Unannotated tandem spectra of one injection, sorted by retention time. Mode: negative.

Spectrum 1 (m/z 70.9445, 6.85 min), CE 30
No.	m/z (Th)	height
1	51.1136	903
2	70.9441	1000

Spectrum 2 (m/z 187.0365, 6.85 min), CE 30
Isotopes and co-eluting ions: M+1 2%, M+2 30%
No.	m/z (Th)	height
1	52.9888	999
2	99.0421	984
3	135.9970	874
4	148.0169	1000

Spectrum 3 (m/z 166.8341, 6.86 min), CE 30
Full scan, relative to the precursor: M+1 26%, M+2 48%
No.	m/z (Th)	height
1	103.9005	19
2	106.1919	25
3	126.3172	19
4	166.8334	1000

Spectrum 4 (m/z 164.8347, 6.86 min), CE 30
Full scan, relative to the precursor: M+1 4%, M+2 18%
No.	m/z (Th)	height
1	121.9977	27
2	155.0650	5
3	164.8354	1000

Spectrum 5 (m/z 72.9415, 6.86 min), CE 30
No.	m/z (Th)	height
1	52.4497	982
2	53.5072	1000
3	70.1214	958

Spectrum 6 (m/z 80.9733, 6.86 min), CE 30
No.	m/z (Th)	height
1	54.0509	643
2	56.5674	1000
3	75.6598	887

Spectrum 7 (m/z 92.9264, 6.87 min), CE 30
No.	m/z (Th)	height
1	60.9342	82
2	92.9265	1000

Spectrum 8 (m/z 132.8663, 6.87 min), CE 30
No.	m/z (Th)	height
1	55.9940	17
2	115.9189	125
3	132.8662	1000

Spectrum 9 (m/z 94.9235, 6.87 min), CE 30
No.	m/z (Th)	height
1	65.9138	112
2	76.9685	267
3	94.9232	1000

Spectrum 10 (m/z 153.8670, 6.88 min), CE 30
No.	m/z (Th)	height
1	54.2992	15
2	60.7221	17
3	61.3854	16
4	66.1470	16
5	77.1312	17
6	83.5933	16
7	122.2100	16
8	153.8671	1000

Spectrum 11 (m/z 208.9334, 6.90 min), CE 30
No.	m/z (Th)	height
1	58.0235	627
2	94.0284	673
3	94.9341	604
4	172.9552	1000

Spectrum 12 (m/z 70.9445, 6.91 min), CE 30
No.	m/z (Th)	height
1	59.0531	1000

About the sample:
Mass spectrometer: Thermo Q Exactive Plus Orbitrap
Run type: pooled QC
Method: HILIC, negative mode
Sample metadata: material: Jejunum
Title: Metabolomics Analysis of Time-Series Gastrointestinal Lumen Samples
